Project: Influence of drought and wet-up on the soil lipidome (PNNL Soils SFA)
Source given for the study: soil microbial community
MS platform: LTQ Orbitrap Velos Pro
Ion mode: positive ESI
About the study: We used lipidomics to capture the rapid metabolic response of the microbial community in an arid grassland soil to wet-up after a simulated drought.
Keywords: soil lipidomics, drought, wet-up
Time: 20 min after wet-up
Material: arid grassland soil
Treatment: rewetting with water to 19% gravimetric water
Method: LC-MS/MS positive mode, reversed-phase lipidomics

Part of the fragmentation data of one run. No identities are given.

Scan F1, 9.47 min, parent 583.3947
(283.256,5)
(361.258,9)
(363.264,9)
(377.249,6)
(378.254,11)
(379.261,28)
(413.322,6)
(431.381,6)
(443.340,10)
(447.327,8)
(459.336,13)
(481.396,23)
(497.406,13)
(499.389,13)
(513.436,7)
(514.418,15)
(515.386,64)
(527.367,13)
(547.448,10)
(564.528,21)
(565.448,100)
(566.483,16)

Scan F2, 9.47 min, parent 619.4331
(291.043,4)
(343.201,13)
(345.181,4)
(347.215,19)
(359.263,2)
(409.354,3)
(415.215,19)
(483.334,4)
(493.352,100)
(495.319,92)
(533.410,3)
(547.363,3)
(549.391,14)
(550.506,4)
(551.402,68)
(561.467,2)
(563.350,33)
(583.459,4)
(601.426,34)

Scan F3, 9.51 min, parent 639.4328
(492.350,12)
(499.332,5)
(513.317,8)
(515.350,6)
(551.465,11)
(555.381,9)
(562.456,5)
(563.393,15)
(565.402,4)
(569.302,4)
(570.352,5)
(571.314,28)
(579.318,5)
(581.301,63)
(582.340,8)
(583.363,37)
(603.423,14)
(607.329,8)
(611.303,17)
(620.628,13)
(621.409,100)
(622.547,5)

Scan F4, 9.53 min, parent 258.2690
(102.091,2)
(258.269,100)

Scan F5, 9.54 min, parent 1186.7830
(394.266,8)
(539.442,7)
(555.437,14)
(648.437,8)
(662.553,3)
(700.542,8)
(761.491,12)
(775.542,47)
(793.524,11)
(874.662,7)
(898.698,7)
(902.690,4)
(906.608,22)
(920.630,100)
(928.585,4)
(1005.691,4)
(1019.716,23)
(1041.643,62)
(1059.673,7)
(1087.825,11)
(1158.739,5)
(1168.732,17)

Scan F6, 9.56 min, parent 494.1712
(240.166,37)
(406.285,3)
(407.431,2)
(408.299,2)
(410.242,4)
(424.334,2)
(425.358,3)
(426.243,13)
(434.422,3)
(436.389,3)
(438.161,9)
(445.082,3)
(448.529,4)
(449.494,5)
(450.396,3)
(458.464,7)
(459.446,5)
(462.384,5)
(466.417,20)
(475.330,8)
(476.357,100)
(477.323,26)

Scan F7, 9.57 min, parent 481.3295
(273.107,11)
(289.117,9)
(291.144,2)
(341.197,2)
(343.142,2)
(345.197,16)
(357.189,16)
(395.272,3)
(397.188,3)
(407.314,5)
(411.282,7)
(413.242,100)
(425.295,5)
(445.429,3)
(462.518,3)
(463.388,32)
(464.431,2)

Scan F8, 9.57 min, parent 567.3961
(135.117,3)
(219.101,4)
(235.096,5)
(273.148,5)
(285.148,13)
(291.159,7)
(293.138,3)
(303.159,6)
(341.210,11)
(345.205,6)
(355.190,4)
(356.193,4)
(357.205,21)
(358.208,3)
(359.220,12)
(363.181,4)
(373.200,7)
(374.204,18)
(375.215,100)
(429.261,6)
(431.277,5)
(443.278,7)

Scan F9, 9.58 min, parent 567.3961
(341.257,4)
(358.251,3)
(359.256,7)
(363.219,4)
(373.265,3)
(374.278,4)
(375.263,11)
(429.327,4)
(430.391,6)
(431.315,16)
(442.442,5)
(443.334,21)
(479.409,2)
(481.393,5)
(497.548,10)
(498.560,36)
(499.391,100)
(511.330,4)
(531.400,3)
(548.566,6)
(549.424,23)
(567.388,5)

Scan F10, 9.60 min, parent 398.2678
(200.007,4)
(308.361,5)
(379.285,4)
(380.259,100)
(381.227,7)
(398.272,59)

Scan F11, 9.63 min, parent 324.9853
(135.049,5)
(149.158,7)
(165.092,6)
(171.212,11)
(193.145,7)
(207.179,6)
(219.177,5)
(225.097,4)
(237.135,8)
(241.151,8)
(249.237,6)
(255.265,12)
(269.155,11)
(281.171,6)
(283.238,5)
(288.337,9)
(289.151,18)
(290.205,5)
(296.222,7)
(306.380,42)
(307.173,100)
(308.339,8)

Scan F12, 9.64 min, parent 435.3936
(154.089,38)
(171.092,100)
(400.334,4)
(417.429,21)
(418.370,88)

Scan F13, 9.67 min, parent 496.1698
(184.073,5)
(214.073,2)
(292.033,3)
(307.267,8)
(341.403,5)
(372.020,2)
(408.295,4)
(410.292,4)
(412.244,7)
(422.324,6)
(428.208,10)
(436.378,5)
(438.343,4)
(440.234,9)
(450.383,7)
(452.367,7)
(454.421,2)
(460.500,5)
(464.199,7)
(477.276,5)
(478.329,100)
(479.348,28)

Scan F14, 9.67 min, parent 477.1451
(289.136,3)
(337.128,3)
(351.307,3)
(353.186,5)
(367.238,5)
(375.287,6)
(393.279,9)
(395.043,5)
(403.244,3)
(407.249,3)
(409.153,9)
(419.292,4)
(421.203,19)
(431.329,6)
(433.381,5)
(441.332,14)
(442.378,9)
(445.303,4)
(449.417,4)
(458.430,19)
(459.336,100)
(460.314,7)

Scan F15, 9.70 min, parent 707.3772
(499.181,5)
(513.212,3)
(555.290,4)
(563.432,2)
(567.306,8)
(571.274,9)
(581.338,7)
(583.250,12)
(605.370,48)
(619.354,52)
(621.424,4)
(623.417,7)
(637.430,3)
(639.321,100)
(649.497,5)
(651.325,28)
(671.602,4)
(688.608,8)
(689.471,38)
(690.409,2)

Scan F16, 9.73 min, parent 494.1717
(240.253,42)
(290.200,6)
(370.353,6)
(406.304,4)
(418.256,4)
(424.397,4)
(426.398,14)
(438.300,8)
(439.128,6)
(444.813,5)
(448.425,9)
(449.462,4)
(458.489,9)
(459.404,15)
(463.441,5)
(464.438,5)
(466.497,33)
(475.450,10)
(476.408,100)
(477.442,43)
(480.974,4)
(485.938,4)

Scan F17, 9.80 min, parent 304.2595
(185.182,8)
(187.190,7)
(193.233,5)
(203.073,7)
(206.191,9)
(207.120,10)
(216.115,9)
(219.231,8)
(221.241,12)
(222.934,13)
(244.190,6)
(245.198,10)
(247.131,30)
(248.104,55)
(257.168,9)
(258.082,15)
(262.273,15)
(268.182,9)
(273.197,6)
(285.305,31)
(286.169,100)
(287.070,26)

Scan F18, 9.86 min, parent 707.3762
(499.225,5)
(513.398,4)
(555.349,2)
(563.434,2)
(566.518,8)
(567.369,9)
(571.428,8)
(581.355,8)
(583.221,18)
(605.376,58)
(619.384,46)
(621.501,5)
(623.383,6)
(637.387,4)
(638.593,11)
(639.391,100)
(651.353,27)
(671.599,4)
(688.752,12)
(689.524,41)

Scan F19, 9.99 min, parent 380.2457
(98.975,13)
(320.225,83)
(338.236,18)
(380.246,100)

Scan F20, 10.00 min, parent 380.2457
(320.200,100)
(321.252,3)
(324.154,3)
(338.162,7)
(352.273,4)
(361.397,4)
(362.295,25)
(363.368,9)
(380.244,57)

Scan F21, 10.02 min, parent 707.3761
(164.036,4)
(499.206,6)
(513.353,4)
(567.176,14)
(571.281,9)
(581.360,9)
(583.335,16)
(594.469,8)
(605.290,39)
(619.316,30)
(621.370,6)
(623.346,11)
(637.384,7)
(639.231,100)
(647.533,4)
(648.794,4)
(649.464,13)
(651.275,27)
(671.470,13)
(688.692,39)
(689.489,90)
(690.483,5)

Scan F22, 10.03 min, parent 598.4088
(95.085,72)
(102.055,30)
(109.101,61)
(123.116,54)
(135.116,100)
(146.936,31)
(151.109,35)
(154.937,32)
(235.096,37)
(301.359,38)
(345.102,33)
(406.233,49)
(439.917,37)
(500.060,46)
(562.475,40)
(580.376,62)
(580.432,51)

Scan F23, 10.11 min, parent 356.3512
(233.091,1)
(235.091,1)
(245.058,1)
(267.241,13)
(267.960,1)
(282.317,1)
(294.357,1)
(295.328,10)
(296.317,2)
(298.345,1)
(299.232,1)
(300.222,2)
(301.095,2)
(310.339,1)
(313.351,1)
(324.178,28)
(328.335,1)
(338.277,12)
(339.276,6)
(356.356,100)

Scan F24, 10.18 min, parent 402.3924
(261.079,6)
(276.167,9)
(278.122,7)
(291.247,11)
(305.178,6)
(318.279,9)
(319.152,5)
(328.214,6)
(331.096,6)
(332.414,7)
(334.240,6)
(342.228,8)
(346.195,13)
(347.129,27)
(357.354,8)
(358.119,6)
(366.226,8)
(367.286,19)
(375.314,7)
(384.280,93)
(385.253,100)
(386.267,7)

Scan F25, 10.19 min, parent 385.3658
(225.098,5)
(243.133,17)
(255.214,4)
(259.158,7)
(261.125,12)
(263.225,4)
(283.149,5)
(297.201,6)
(301.063,7)
(315.269,11)
(317.174,14)
(324.323,55)
(325.263,5)
(327.135,4)
(329.137,20)
(339.228,7)
(341.166,5)
(349.318,8)
(353.261,15)
(357.312,5)
(367.325,100)
(368.289,11)

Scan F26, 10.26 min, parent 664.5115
(245.139,11)
(246.171,5)
(358.305,5)
(359.273,7)
(419.353,5)
(420.355,7)
(528.471,5)
(532.483,8)
(533.448,13)
(550.457,33)
(551.472,100)
(552.391,16)
(595.497,5)
(596.452,16)
(606.582,8)
(607.504,18)
(608.474,97)
(628.424,9)
(636.554,5)
(645.666,17)
(646.561,76)
(647.459,11)

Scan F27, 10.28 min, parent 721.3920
(361.207,3)
(427.260,3)
(513.284,9)
(563.344,3)
(569.355,9)
(581.328,20)
(585.381,9)
(597.350,14)
(619.398,91)
(635.436,7)
(637.339,16)
(651.732,2)
(653.335,100)
(654.435,3)
(663.491,6)
(665.335,25)
(675.668,3)
(676.580,2)
(685.559,7)
(702.782,24)
(703.556,50)
(704.423,4)

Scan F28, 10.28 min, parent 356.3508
(118.028,8)
(207.140,5)
(221.062,5)
(235.096,5)
(239.197,5)
(254.313,7)
(263.315,11)
(267.321,10)
(268.303,8)
(295.240,60)
(296.336,7)
(299.188,16)
(300.217,29)
(301.142,21)
(310.299,6)
(312.334,5)
(324.280,100)
(327.377,7)
(328.280,5)
(337.122,5)
(338.240,95)
(339.323,47)

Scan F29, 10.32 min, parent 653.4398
(291.101,15)
(293.067,37)
(307.103,14)
(316.237,13)
(349.165,23)
(361.159,17)
(395.251,13)
(417.356,19)
(427.239,18)
(483.297,34)
(497.298,24)
(506.329,13)
(513.228,36)
(517.329,15)
(529.328,25)
(551.355,100)
(565.356,53)
(569.251,48)
(585.346,87)
(595.459,16)
(597.286,42)
(635.406,92)

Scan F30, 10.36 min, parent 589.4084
(145.000,14)
(177.025,100)
(251.075,5)
(385.186,2)
(409.379,4)
(515.508,3)
(570.516,5)
(571.478,14)

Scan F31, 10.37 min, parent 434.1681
(163.060,13)
(237.079,100)
(281.050,3)
(385.114,2)
(416.268,4)

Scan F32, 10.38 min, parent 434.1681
(237.025,28)
(385.075,100)
(415.696,3)
(416.438,17)
(417.170,31)

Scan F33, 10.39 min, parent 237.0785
(104.080,2)
(133.042,6)
(135.120,6)
(141.147,6)
(149.180,10)
(163.102,9)
(177.095,15)
(179.131,5)
(191.225,9)
(195.127,43)
(201.223,13)
(218.138,10)
(219.162,100)

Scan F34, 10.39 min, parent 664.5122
(245.189,10)
(358.303,7)
(359.301,5)
(419.392,5)
(420.361,8)
(532.493,7)
(533.519,13)
(550.518,31)
(551.463,96)
(552.403,14)
(595.735,5)
(596.572,13)
(606.522,8)
(607.490,20)
(608.460,100)
(628.539,8)
(629.656,6)
(632.483,5)
(636.595,5)
(645.695,16)
(646.573,79)
(647.495,11)

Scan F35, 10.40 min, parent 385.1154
(147.065,4)
(149.045,7)
(163.060,100)
(181.071,11)
(237.079,4)
(281.050,27)
(297.046,4)
(299.061,10)
(385.117,2)

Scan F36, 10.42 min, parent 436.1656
(171.212,3)
(237.066,12)
(238.078,4)
(239.105,15)
(386.337,6)
(387.128,100)
(400.416,2)
(417.753,9)
(418.889,59)
(419.798,3)

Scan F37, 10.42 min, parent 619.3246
(261.096,5)
(277.114,4)
(287.147,3)
(289.100,3)
(325.220,2)
(329.167,9)
(343.177,100)
(397.219,3)
(409.235,15)
(415.320,2)
(427.250,3)
(483.289,4)
(493.348,18)
(495.317,20)
(533.375,3)
(535.344,4)
(549.382,4)
(551.280,36)
(563.242,55)
(583.478,5)
(601.380,46)
(602.342,3)

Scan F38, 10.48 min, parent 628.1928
(355.083,3)
(371.125,17)
(445.119,6)
(467.407,13)
(468.458,8)
(479.274,3)
(515.312,3)
(560.457,8)
(565.479,6)
(570.449,6)
(582.745,6)
(583.542,12)
(584.547,4)
(591.644,4)
(592.561,10)
(593.301,9)
(596.599,4)
(600.418,5)
(609.501,20)
(610.425,100)
(611.474,11)
(619.083,4)

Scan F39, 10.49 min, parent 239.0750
(97.027,12)
(109.046,5)
(112.113,3)
(151.007,6)
(159.108,7)
(163.071,25)
(169.087,10)
(170.937,2)
(177.178,6)
(197.004,4)
(203.190,15)
(207.060,7)
(221.054,100)
(233.055,5)
(233.901,4)

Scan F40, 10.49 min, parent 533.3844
(144.933,8)
(176.958,100)
(275.046,2)
(283.243,2)
(315.132,3)
(339.295,3)
(393.175,3)
(397.190,5)
(407.237,3)
(409.225,8)
(447.268,5)
(463.283,6)
(465.246,61)
(473.127,2)
(477.251,6)
(487.370,3)
(497.294,5)
(514.570,9)
(515.365,59)
(516.311,2)
(533.384,13)

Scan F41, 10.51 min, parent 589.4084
(144.952,16)
(177.006,100)
(177.972,2)
(251.092,5)
(515.508,4)
(531.404,3)
(553.499,2)
(570.577,5)
(571.466,16)
(572.504,2)

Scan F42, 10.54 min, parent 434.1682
(237.013,27)
(385.076,100)
(416.436,17)
(417.148,30)

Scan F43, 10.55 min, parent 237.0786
(99.137,5)
(137.125,3)
(145.025,3)
(149.059,7)
(167.217,11)
(177.201,4)
(183.171,8)
(191.178,5)
(192.184,5)
(193.133,12)
(195.104,10)
(201.200,24)
(209.183,10)
(219.151,100)

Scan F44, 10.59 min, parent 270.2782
(95.071,4)
(154.203,4)
(174.136,3)
(196.076,3)
(198.254,2)
(199.097,3)
(202.253,2)
(207.259,4)
(210.132,4)
(213.141,2)
(214.251,10)
(227.106,3)
(228.122,100)
(233.996,2)
(235.226,3)
(242.159,12)
(252.175,24)
(253.235,8)

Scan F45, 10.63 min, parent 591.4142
(145.028,6)
(146.031,3)
(177.054,100)
(178.058,55)
(179.059,11)
(591.414,33)

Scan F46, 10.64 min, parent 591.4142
(144.974,17)
(145.970,7)
(176.990,100)
(177.961,47)
(178.967,7)
(251.025,20)
(252.028,13)
(396.323,4)
(516.345,5)
(572.428,4)
(573.413,5)

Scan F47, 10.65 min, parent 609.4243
(279.206,3)
(294.264,2)
(296.184,6)
(473.406,2)
(483.178,2)
(485.278,3)
(489.247,3)
(507.192,2)
(541.188,12)
(549.367,3)
(551.268,18)
(553.299,7)
(563.568,3)
(565.318,2)
(567.577,3)
(572.676,2)
(573.507,11)
(577.261,3)
(581.404,4)
(590.765,12)
(591.443,100)
(592.422,7)

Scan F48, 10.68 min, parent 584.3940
(243.167,3)
(379.248,4)
(393.269,3)
(411.248,12)
(417.339,2)
(433.329,4)
(435.344,3)
(443.421,2)
(444.374,3)
(461.369,4)
(479.320,11)
(481.427,3)
(482.412,2)
(499.258,100)
(515.322,5)
(516.343,17)
(528.436,4)
(548.585,5)
(549.431,2)
(565.606,7)
(566.480,27)
(567.373,25)

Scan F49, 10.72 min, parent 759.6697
(646.518,6)
(665.661,28)
(683.631,43)
(691.478,3)
(701.638,100)
(702.589,2)
(723.489,3)
(740.924,2)
(741.609,18)

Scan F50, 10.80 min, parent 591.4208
(145.028,6)
(146.031,3)
(177.054,100)
(178.057,56)
(179.059,14)
(195.065,2)
(591.415,18)

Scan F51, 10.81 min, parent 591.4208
(144.944,19)
(145.955,6)
(177.000,100)
(177.988,50)
(179.045,9)
(251.044,15)
(252.037,11)
(253.004,3)
(396.331,4)
(411.433,7)
(516.449,4)
(517.392,3)
(523.366,2)
(572.545,8)
(573.471,20)
(574.489,7)

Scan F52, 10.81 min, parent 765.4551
(176.966,100)
(311.037,30)
(349.067,4)
(353.106,12)
(409.257,4)
(427.167,4)
(571.335,6)
(589.448,82)
(590.456,9)
(631.492,7)
(639.453,5)
(641.507,12)
(649.498,4)
(691.490,11)
(697.451,9)
(705.478,8)
(707.352,13)
(709.553,5)
(729.566,11)
(733.527,5)
(746.653,20)
(747.610,72)

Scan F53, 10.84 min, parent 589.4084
(144.939,15)
(176.976,100)
(250.998,11)
(515.379,3)
(570.548,2)
(571.468,7)

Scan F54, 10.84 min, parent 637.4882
(118.086,2)
(133.085,3)
(171.149,3)
(185.164,17)
(213.159,11)
(217.154,13)
(308.258,3)
(326.268,4)
(393.346,67)
(421.341,100)
(425.341,2)
(439.351,7)
(492.415,2)
(637.489,7)

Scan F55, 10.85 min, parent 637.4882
(213.090,2)
(217.094,10)
(330.236,8)
(421.367,7)
(520.430,13)
(538.385,100)
(539.015,3)
(569.384,4)
(581.296,3)
(609.471,3)
(619.452,14)

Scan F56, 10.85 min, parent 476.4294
(305.263,5)
(351.269,4)
(393.294,6)
(395.242,7)
(406.039,4)
(408.342,4)
(416.371,6)
(419.282,5)
(420.366,11)
(421.374,10)
(430.355,4)
(431.419,8)
(439.519,3)
(441.503,10)
(444.322,5)
(445.415,3)
(448.422,6)
(449.440,5)
(457.497,16)
(458.414,100)
(459.369,68)
(460.263,4)

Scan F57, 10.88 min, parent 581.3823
(135.117,55)
(203.179,36)
(221.081,32)
(231.174,40)
(275.127,37)
(289.143,38)
(291.158,48)
(293.137,35)
(305.138,36)
(307.152,31)
(355.189,32)
(359.184,69)
(361.200,34)
(373.199,32)
(377.195,52)
(389.195,46)
(439.248,32)
(457.257,32)
(495.308,35)
(513.321,49)
(563.368,34)
(581.386,100)

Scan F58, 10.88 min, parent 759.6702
(646.585,3)
(665.671,29)
(683.659,45)
(691.427,4)
(701.645,100)
(702.300,4)
(703.399,2)
(723.691,3)
(741.519,24)
(742.578,3)

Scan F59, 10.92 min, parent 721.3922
(427.246,6)
(513.249,8)
(563.337,4)
(569.304,7)
(581.276,26)
(585.358,9)
(597.269,12)
(619.347,45)
(635.515,8)
(637.337,18)
(651.524,4)
(652.605,13)
(653.388,92)
(654.068,4)
(663.565,8)
(665.305,22)
(675.550,5)
(684.501,5)
(685.518,14)
(702.834,47)
(703.564,100)
(704.543,3)

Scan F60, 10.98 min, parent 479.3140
(309.347,2)
(325.212,6)
(341.220,25)
(353.257,3)
(357.190,6)
(369.241,3)
(371.198,9)
(377.289,4)
(395.258,26)
(405.306,2)
(411.229,4)
(419.343,3)
(421.292,3)
(423.252,7)
(433.329,4)
(435.420,2)
(437.306,5)
(443.374,9)
(451.274,6)
(460.696,7)
(461.349,100)
(462.276,2)
